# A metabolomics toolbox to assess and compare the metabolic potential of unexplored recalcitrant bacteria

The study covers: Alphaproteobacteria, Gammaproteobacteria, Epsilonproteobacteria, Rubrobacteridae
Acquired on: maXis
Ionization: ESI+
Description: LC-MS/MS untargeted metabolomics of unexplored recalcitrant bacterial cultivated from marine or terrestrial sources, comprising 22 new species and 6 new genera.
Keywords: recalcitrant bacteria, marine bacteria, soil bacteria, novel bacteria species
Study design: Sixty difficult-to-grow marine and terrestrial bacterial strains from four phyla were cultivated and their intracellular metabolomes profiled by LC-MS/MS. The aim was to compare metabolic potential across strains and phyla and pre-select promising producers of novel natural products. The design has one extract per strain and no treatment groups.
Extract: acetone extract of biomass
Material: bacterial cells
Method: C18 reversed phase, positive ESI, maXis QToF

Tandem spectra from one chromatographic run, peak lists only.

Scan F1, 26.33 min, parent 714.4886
<peaks>
> 309.2795/0.05
> 310.2831/0.01
> 714.4899/1.00
</peaks>

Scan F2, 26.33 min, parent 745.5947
<peaks>
> 714.4899/1.00
> 714.9919/0.66
> 715.4939/0.22
> 745.5963/0.97
</peaks>

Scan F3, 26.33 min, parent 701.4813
<peaks>
> 90.9766/0.01
> 226.9517/0.02
> 283.2636/0.02
> 309.2786/0.03
> 362.9264/0.01
> 699.4832/0.02
> 701.4822/1.00
</peaks>

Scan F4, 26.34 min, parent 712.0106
<peaks>
> 81.0699/0.03
> 95.0860/0.03
> 265.9623/0.04
> 309.2791/1.00
> 310.2825/0.21
> 712.0089/0.05
</peaks>

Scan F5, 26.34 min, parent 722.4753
<peaks>
> 309.2784/0.02
> 692.4747/0.02
> 720.5828/0.11
> 722.4767/1.00
</peaks>

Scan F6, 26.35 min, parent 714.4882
<peaks>
> 309.2792/0.07
> 310.2825/0.02
> 714.4880/1.00
</peaks>

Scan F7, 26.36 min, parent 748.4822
<peaks>
> 714.4897/1.00
> 714.9916/0.84
> 715.4930/0.39
> 715.9952/0.13
> 716.4949/0.03
> 745.5950/0.05
> 746.5994/0.28
</peaks>

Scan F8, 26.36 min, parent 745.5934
<peaks>
> 714.4891/1.00
> 714.9907/0.63
> 715.4924/0.19
> 745.5949/0.79
</peaks>

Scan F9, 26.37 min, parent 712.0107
<peaks>
> 69.0698/0.04
> 83.0854/0.03
> 95.0856/0.04
> 265.9619/0.04
> 309.2794/1.00
> 310.2832/0.22
> 712.0104/0.04
</peaks>

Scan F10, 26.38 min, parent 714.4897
<peaks>
> 309.2798/0.07
> 310.2827/0.02
> 714.4894/1.00
</peaks>

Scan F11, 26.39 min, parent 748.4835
<peaks>
> 714.4898/1.00
> 714.9910/0.83
> 715.4928/0.36
> 715.9945/0.13
> 716.4956/0.03
> 745.5934/0.04
> 746.5986/0.23
</peaks>

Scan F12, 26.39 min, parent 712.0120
<peaks>
> 69.0695/0.04
> 83.0856/0.04
> 95.0857/0.03
> 265.2528/0.03
> 265.9624/0.03
> 309.2791/1.00
> 310.2825/0.24
> 709.4686/0.04
> 709.9722/0.04
> 712.0129/0.04
</peaks>

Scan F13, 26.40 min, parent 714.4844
<peaks>
> 309.2795/0.08
> 310.2830/0.02
> 714.4888/1.00
</peaks>

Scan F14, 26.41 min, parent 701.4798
<peaks>
> 226.9518/0.01
> 283.2630/0.02
> 284.2658/0.01
> 309.2791/0.02
> 310.2831/0.01
> 362.9265/0.01
> 701.4803/1.00
</peaks>

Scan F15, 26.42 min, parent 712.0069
<peaks>
> 69.0700/0.06
> 83.0856/0.03
> 95.0859/0.03
> 265.9634/0.05
> 309.2792/1.00
> 310.2825/0.23
> 709.4667/0.06
> 709.9707/0.06
> 710.4714/0.03
> 712.0103/0.04
</peaks>

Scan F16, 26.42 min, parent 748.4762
<peaks>
> 709.3798/0.06
> 714.4895/1.00
> 714.9908/0.76
> 715.4918/0.35
> 715.9937/0.13
> 716.4981/0.04
> 745.5968/0.03
> 746.5977/0.14
</peaks>

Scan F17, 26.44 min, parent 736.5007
<peaks>
> 309.2792/0.05
> 669.5153/0.03
> 701.4815/0.44
> 701.9838/0.37
> 702.4848/0.17
> 702.9854/0.06
> 736.5033/1.00
</peaks>

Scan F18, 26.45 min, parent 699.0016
<peaks>
> 283.2641/1.00
> 284.2666/0.24
> 309.2797/0.81
> 310.2821/0.15
</peaks>

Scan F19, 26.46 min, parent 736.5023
<peaks>
> 309.2786/0.05
> 310.2827/0.01
> 669.5141/0.02
> 701.4815/0.18
> 701.9833/0.14
> 702.4852/0.08
> 702.9854/0.03
> 736.5018/1.00
</peaks>

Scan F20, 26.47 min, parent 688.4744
<peaks>
> 309.2802/0.06
> 688.4737/1.00
</peaks>

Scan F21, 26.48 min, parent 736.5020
<peaks>
> 309.2792/0.05
> 310.2821/0.01
> 427.2908/0.01
> 669.5141/0.01
> 701.4818/0.04
> 701.9824/0.03
> 702.4828/0.02
> 736.5018/1.00
</peaks>

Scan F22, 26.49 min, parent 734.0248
<peaks>
> 309.2791/1.00
> 310.2823/0.21
> 701.4807/0.26
> 701.9832/0.21
> 702.4838/0.07
> 734.0242/0.07
</peaks>

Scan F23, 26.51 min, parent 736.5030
<peaks>
> 309.2790/0.07
> 310.2820/0.01
> 701.4794/0.01
> 736.5020/1.00
</peaks>

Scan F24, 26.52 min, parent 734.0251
<peaks>
> 81.0696/0.04
> 97.1013/0.03
> 309.2787/1.00
> 310.2826/0.18
> 701.4785/0.05
> 701.9824/0.04
> 734.0248/0.07
</peaks>

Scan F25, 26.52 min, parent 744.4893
<peaks>
> 129.9874/0.04
> 265.9623/0.07
> 714.4874/0.07
> 744.4885/1.00
</peaks>

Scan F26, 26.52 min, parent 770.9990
<peaks>
> 90.9762/0.05
> 226.9511/0.07
> 362.9256/0.03
> 430.9143/0.03
> 736.5005/1.00
> 737.0020/0.93
> 737.5040/0.48
> 738.0073/0.17
> 738.5093/0.05
</peaks>

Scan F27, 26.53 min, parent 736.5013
<peaks>
> 309.2793/0.06
> 310.2823/0.02
> 736.5029/1.00
</peaks>

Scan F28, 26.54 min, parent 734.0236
<peaks>
> 67.0546/0.03
> 69.0697/0.05
> 83.0851/0.03
> 95.0855/0.03
> 97.1017/0.03
> 271.1519/0.03
> 309.2790/1.00
> 310.2829/0.25
> 734.0237/0.07
</peaks>

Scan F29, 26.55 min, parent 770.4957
<peaks>
> 736.5030/1.00
> 737.0048/0.88
> 737.5060/0.39
> 738.0075/0.14
> 738.5098/0.05
</peaks>

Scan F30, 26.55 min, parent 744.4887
<peaks>
> 129.9883/0.02
> 265.9632/0.04
> 309.2772/0.03
> 714.4885/0.03
> 744.4898/1.00
</peaks>
